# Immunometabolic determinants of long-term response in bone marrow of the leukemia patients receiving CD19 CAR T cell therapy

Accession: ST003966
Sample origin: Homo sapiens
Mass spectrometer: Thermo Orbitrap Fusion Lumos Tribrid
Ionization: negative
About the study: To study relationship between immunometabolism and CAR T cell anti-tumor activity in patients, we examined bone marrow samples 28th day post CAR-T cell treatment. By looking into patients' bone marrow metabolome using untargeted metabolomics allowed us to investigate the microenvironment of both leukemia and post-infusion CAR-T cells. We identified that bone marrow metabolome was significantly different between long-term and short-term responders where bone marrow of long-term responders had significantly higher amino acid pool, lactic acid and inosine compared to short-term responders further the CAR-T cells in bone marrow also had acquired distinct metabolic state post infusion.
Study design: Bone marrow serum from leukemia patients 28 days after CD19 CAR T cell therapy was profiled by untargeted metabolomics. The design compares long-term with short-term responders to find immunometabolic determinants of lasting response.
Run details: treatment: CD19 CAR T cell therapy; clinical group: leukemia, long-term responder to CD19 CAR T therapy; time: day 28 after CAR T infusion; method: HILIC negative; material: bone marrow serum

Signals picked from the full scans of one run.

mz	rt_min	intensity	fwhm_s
177.023	4.80	6.5e5	32
86.025	4.81	7.5e4	56
125.900	4.81	7.4e4	47
155.002	4.82	7.0e5	43
290.969	4.82	1.3e5	33
585.353	4.82	1.2e5	45
76.970	4.82	8.9e4	44
169.087	4.82	7.6e4	57
356.172	4.82	7.6e4	40
172.088	4.84	8.1e4	43
214.145	4.84	7.7e4	69
147.947	4.85	1.6e5	45
83.025	4.85	1.1e5	39
194.046	4.85	1.1e5	25
417.323	4.85	8.8e4	51
273.007	4.87	1.7e5	24
464.315	4.87	1.0e5	33
173.082	4.88	9.9e4	25
265.075	4.89	2.9e5	44
248.960	4.89	8.4e4	26
251.079	4.90	5.9e5	16
557.321	4.90	3.3e5	43
263.940	4.90	1.6e5	41
269.082	4.90	9.5e4	31
375.179	4.90	9.2e4	34
132.868	4.90	8.6e4	47
161.036	4.91	1.3e5	48
179.038	4.92	3.5e5	49
612.262	4.93	9.3e4	41
159.056	4.94	1.5e5	17
156.991	4.94	8.5e4	41
531.306	4.94	8.0e4	31
178.296	4.95	1.6e5	3
636.351	4.95	1.4e5	30
103.957	4.95	8.4e4	43
159.030	4.95	8.0e4	63
257.239	4.95	8.0e4	58
123.902	4.96	1.9e5	69
142.020	4.96	1.1e5	41
532.300	4.96	9.7e4	37
292.192	4.96	9.3e4	37
365.268	4.97	8.1e4	28
213.038	4.97	7.6e4	12
436.284	4.98	1.6e5	25
197.032	4.98	1.5e5	16
219.077	4.98	1.5e5	55
125.036	4.98	9.6e4	61
581.322	4.98	7.4e4	41
498.290	4.99	5.8e5	19
194.989	4.99	1.1e5	42
507.329	4.99	9.3e4	27
173.118	4.99	7.4e4	68
530.302	5.00	2.7e5	37
558.329	5.01	1.1e5	41
185.043	5.02	2.2e5	15
499.293	5.02	1.7e5	20
111.031	5.03	1.2e5	50
216.078	5.03	7.2e4	40
598.374	5.04	3.1e5	16
508.341	5.05	5.4e5	33
220.025	5.05	7.4e4	72
602.348	5.06	1.7e5	28
291.033	5.06	1.1e5	50
626.405	5.06	9.4e4	14
604.363	5.09	1.1e5	31
580.362	5.10	1.2e6	29
506.325	5.10	3.4e5	29
120.020	5.11	1.5e5	32
568.363	5.14	1.1e5	30
125.900	5.14	7.8e4	20
279.233	5.15	7.5e5	9
164.058	5.15	4.2e5	11
110.036	5.15	9.2e4	15
95.025	5.17	6.4e5	46
504.310	5.17	4.6e5	26
154.099	5.17	2.4e5	39
341.966	5.18	4.8e5	30
407.169	5.18	1.1e5	45
524.279	5.18	1.1e5	36
106.041	5.21	5.5e5	33
279.614	5.22	4.5e5	12
509.289	5.23	1.2e5	7
356.263	5.23	9.7e4	4
225.186	5.25	1.5e5	5
137.036	5.26	1.6e5	12
787.598	5.26	1.4e5	5
789.612	5.26	7.5e4	4
552.331	5.26	2.5e5	11
761.582	5.28	9.1e5	4
759.567	5.28	6.9e5	3
687.545	5.28	1.2e5	3
121.029	5.29	5.5e5	39
432.312	5.29	1.3e5	4
540.331	5.29	1.3e5	20
747.567	5.29	9.9e4	3
685.530	5.29	8.5e4	3
197.068	5.30	1.2e6	10
269.151	5.30	1.7e5	6
328.232	5.30	1.2e5	4
733.551	5.31	4.1e5	3
540.368	5.31	1.0e5	8
199.170	5.33	1.6e5	6
232.029	5.34	6.7e5	8
201.035	5.34	4.7e5	9
526.316	5.34	2.6e5	8
500.279	5.34	2.2e5	16
172.958	5.35	2.2e5	8
310.116	5.35	1.2e5	7
197.155	5.35	9.3e4	4
262.986	5.35	9.3e4	6
199.038	5.36	1.4e6	9
226.057	5.36	1.6e5	11
173.045	5.36	7.1e4	18
335.116	5.37	1.6e5	7
538.352	5.39	2.8e5	4
206.067	5.39	1.8e5	14
300.200	5.39	1.8e5	3
248.080	5.39	1.4e5	10
327.130	5.39	1.2e5	10
186.041	5.39	1.2e5	9
464.269	5.39	9.3e4	2
476.279	5.40	7.5e5	10
157.037	5.40	5.9e5	7
447.333	5.40	1.5e5	13
200.041	5.40	1.0e5	10
253.093	5.40	9.4e4	15
114.031	5.40	8.5e4	7
419.302	5.40	8.3e4	11
332.021	5.40	8.1e5	12
217.042	5.40	7.1e5	14
206.082	5.40	6.2e5	5
207.086	5.40	5.1e5	5
277.054	5.41	7.1e5	15
277.156	5.41	4.0e5	4
164.065	5.41	2.9e5	12
251.077	5.41	2.5e5	15
178.296	5.41	1.8e5	5
209.067	5.41	1.2e5	10
608.394	5.41	9.1e4	4
245.103	5.41	8.0e4	25
236.093	5.42	5.4e5	6
171.139	5.42	1.1e5	5
626.347	5.43	2.6e5	3
377.210	5.43	1.9e5	6
602.347	5.44	9.2e5	4
528.310	5.44	2.2e5	4
173.072	5.44	7.9e4	11
604.363	5.45	5.7e5	4
280.622	5.45	5.6e5	5
202.108	5.45	4.5e5	6
135.012	5.45	1.7e5	9
530.326	5.45	1.3e5	3
193.070	5.45	1.2e5	6
192.067	5.45	9.8e4	8
195.052	5.45	7.6e4	6
481.281	5.46	7.5e5	3
178.299	5.46	1.5e5	5
600.332	5.46	7.1e4	5
568.363	5.47	4.4e5	4
494.326	5.47	1.2e5	3
464.315	5.48	8.8e5	3
568.398	5.48	1.0e5	3
78.959	5.48	9.9e4	6
566.347	5.48	9.1e4	4
157.051	5.48	8.4e4	67
100.004	5.48	8.2e4	14
497.168	5.48	8.2e4	11
462.300	5.49	7.0e5	2
157.062	5.49	5.7e5	24
172.098	5.49	4.2e5	5
537.332	5.49	2.9e5	3
495.273	5.49	1.9e5	3
98.036	5.49	1.6e5	7
81.046	5.49	1.4e5	26
293.049	5.49	1.3e5	5
130.087	5.49	1.1e5	9
145.051	5.49	9.5e4	18
224.069	5.49	8.4e4	4
138.590	5.49	8.1e4	3
138.586	5.49	7.7e4	3
265.019	5.50	6.2e5	7
566.383	5.50	3.7e5	3
598.374	5.50	3.2e5	4
283.103	5.50	2.8e5	11
530.302	5.50	1.9e5	4
557.321	5.50	1.7e5	5
636.351	5.50	1.7e5	3
116.072	5.50	1.4e5	65
576.331	5.50	1.3e5	3
179.056	5.50	1.3e5	7
492.346	5.50	1.1e5	2
582.342	5.50	1.1e5	2
389.291	5.50	8.5e4	76
138.031	5.50	7.3e4	35
552.331	5.51	1.3e6	3
478.294	5.51	8.8e5	2
540.331	5.51	5.5e5	4
397.223	5.51	3.0e5	3
646.360	5.51	8.9e4	2
540.368	5.52	5.8e5	2
466.331	5.52	2.7e5	2
466.294	5.52	1.8e5	3
375.194	5.52	8.4e4	6
350.151	5.52	7.4e4	3
476.279	5.53	8.3e5	3
108.020	5.53	3.1e5	6
487.328	5.53	2.8e5	2
215.033	5.53	1.0e5	7
526.316	5.54	1.1e6	2
452.279	5.54	7.9e5	2
250.951	5.54	6.5e5	6
152.023	5.54	2.7e5	6
214.022	5.54	2.5e5	6
160.936	5.54	1.5e5	16
325.042	5.54	1.4e5	3
570.342	5.54	1.3e5	5
380.007	5.54	7.7e4	5
524.279	5.55	1.1e6	2
186.056	5.55	1.1e5	5
142.066	5.56	1.1e5	6
449.255	5.57	7.7e5	2
502.294	5.57	2.8e5	2
151.040	5.57	1.1e5	18
296.100	5.58	9.2e4	10
583.257	5.61	1.6e5	4
474.263	5.61	8.6e4	2
320.114	5.62	1.1e5	6
305.013	5.62	9.9e4	18
129.036	5.62	9.7e4	11
214.077	5.62	9.6e4	7
226.978	5.62	7.9e4	17
446.292	5.63	2.6e5	3
281.088	5.63	2.1e5	15
160.999	5.63	9.6e4	8
229.069	5.64	1.2e6	6
185.043	5.64	5.1e5	11
215.073	5.64	4.1e5	7
261.029	5.64	1.3e5	15
669.278	5.64	1.1e5	2
481.237	5.64	1.0e5	2
216.033	5.64	7.1e4	4
241.075	5.65	1.5e5	15
213.038	5.65	1.1e5	9
433.281	5.65	1.1e5	2
305.056	5.65	9.2e4	6
459.252	5.66	1.0e5	3
435.252	5.67	3.3e5	3
245.093	5.67	1.2e5	3
197.046	5.67	8.6e4	9
163.007	5.67	7.9e4	12
194.906	5.68	4.1e5	10
581.241	5.68	3.2e5	3
272.883	5.68	2.2e5	8
570.342	5.68	1.7e5	4
275.104	5.68	1.3e5	2
208.935	5.68	1.3e5	11
235.954	5.68	1.0e5	10
270.005	5.68	8.3e4	12
116.932	5.68	7.9e4	16
195.906	5.68	7.2e4	9
433.236	5.69	9.1e5	3
73.030	5.69	8.9e5	2
409.236	5.70	3.6e5	3
185.963	5.70	2.6e5	14
532.235	5.71	1.9e5	3
295.624	5.71	1.3e5	2
328.126	5.71	1.1e5	5
315.164	5.71	1.0e5	3
331.176	5.72	4.6e5	2
350.108	5.72	2.7e5	5
195.052	5.73	5.5e5	6
225.076	5.73	9.0e4	5
236.010	5.73	9.0e4	3
427.180	5.73	8.3e4	3
403.137	5.73	7.6e4	3
516.318	5.73	7.5e4	2
304.080	5.74	2.9e5	7
277.976	5.74	2.7e5	3
260.054	5.74	2.6e5	4
263.029	5.74	1.3e5	4
379.091	5.74	1.2e5	4
352.016	5.74	1.1e5	3
425.120	5.74	9.8e4	3
134.061	5.75	5.2e5	3
347.010	5.75	2.5e5	3
497.276	5.75	2.3e5	3
134.895	5.75	1.9e5	16
512.269	5.76	1.3e6	2
534.251	5.76	2.9e5	2
435.252	5.76	1.8e5	3
511.303	5.76	1.8e5	3
530.310	5.76	1.7e5	3
548.233	5.76	1.5e5	2
313.120	5.76	9.7e4	3
178.296	5.76	7.4e4	3
507.224	5.77	4.8e5	3
499.292	5.77	1.4e5	2
147.066	5.77	9.0e4	16
269.151	5.78	2.3e5	3
277.005	5.78	2.1e5	5
328.162	5.79	3.3e5	3
193.062	5.79	1.4e5	3
514.283	5.79	1.0e5	3
111.031	5.79	1.3e5	6
583.257	5.79	1.1e5	4
295.115	5.79	1.1e5	3
188.093	5.79	1.1e5	4
142.999	5.79	9.2e4	17
294.156	5.79	7.8e4	3
217.003	5.80	5.9e5	10
196.994	5.80	2.9e5	4
310.187	5.80	2.5e5	3
154.037	5.80	1.7e5	5
266.161	5.80	1.6e5	4
269.135	5.80	1.2e5	3
221.031	5.80	7.9e4	6
190.054	5.81	4.4e5	3
172.958	5.81	4.2e5	6
188.035	5.81	2.9e5	3
144.045	5.81	2.4e5	5
465.250	5.81	1.5e5	2
154.947	5.81	1.5e5	5
188.018	5.81	1.5e5	4
287.612	5.81	1.3e5	2
234.976	5.81	1.3e5	13
123.020	5.81	9.0e4	9
367.104	5.82	1.6e5	3
208.935	5.83	4.0e5	2
166.018	5.83	2.3e5	11
232.925	5.83	2.0e5	11
210.931	5.83	1.7e5	2
160.999	5.83	1.0e5	2
255.631	5.84	4.4e5	2
117.929	5.84	3.9e5	5
146.966	5.84	2.2e5	2
512.269	5.84	2.2e5	3
114.934	5.84	1.7e5	5
320.127	5.84	9.9e4	3
118.927	5.84	9.7e4	5
239.009	5.85	2.1e5	3
119.947	5.85	1.6e5	3
216.854	5.85	8.1e4	2
125.900	5.85	7.1e4	11
199.805	5.86	9.6e5	3
263.950	5.86	7.6e5	3
153.869	5.86	6.4e5	4
194.906	5.86	3.8e5	6
226.996	5.86	2.5e5	4
213.017	5.86	2.3e5	3
160.936	5.86	2.3e5	5
227.044	5.86	2.0e5	3
201.802	5.86	1.9e5	3
236.953	5.86	1.5e5	4
170.833	5.86	1.4e5	3
329.153	5.86	1.2e5	3
79.957	5.86	1.2e5	10
371.105	5.86	1.1e5	3
516.319	5.86	1.0e5	3
152.884	5.86	9.4e4	2
168.836	5.86	8.9e4	3
193.815	5.86	8.6e4	3
150.887	5.86	8.5e4	2
154.869	5.86	8.5e4	4
157.863	5.86	8.4e4	3
215.014	5.86	7.6e4	3
172.830	5.86	7.5e4	3
228.993	5.86	7.4e4	4
176.039	5.87	1.1e6	3
94.925	5.87	1.0e6	3
132.900	5.87	8.9e5	4
317.212	5.87	6.3e5	2
529.221	5.87	6.2e5	2
155.866	5.87	4.0e5	4
144.870	5.87	3.7e5	3
163.040	5.87	3.5e5	3
239.905	5.87	3.2e5	3
146.867	5.87	3.1e5	3
128.999	5.87	3.0e5	3
183.139	5.87	2.7e5	3
162.843	5.87	2.4e5	3
223.029	5.87	2.3e5	3
130.996	5.87	2.2e5	3
241.903	5.87	2.1e5	3
173.004	5.87	2.1e5	6
164.839	5.87	1.9e5	3
225.026	5.87	1.7e5	3
307.119	5.87	1.7e5	4
96.922	5.87	1.6e5	3
138.890	5.87	1.5e5	4
444.276	5.87	1.4e5	2
217.027	5.87	1.4e5	3
185.022	5.87	1.4e5	3
192.030	5.87	1.4e5	10
195.045	5.87	1.3e5	3
197.032	5.87	1.3e5	3
169.834	5.87	1.3e5	4
225.052	5.87	1.3e5	4
167.837	5.87	1.2e5	4
227.129	5.87	1.2e5	3
108.902	5.87	1.2e5	3
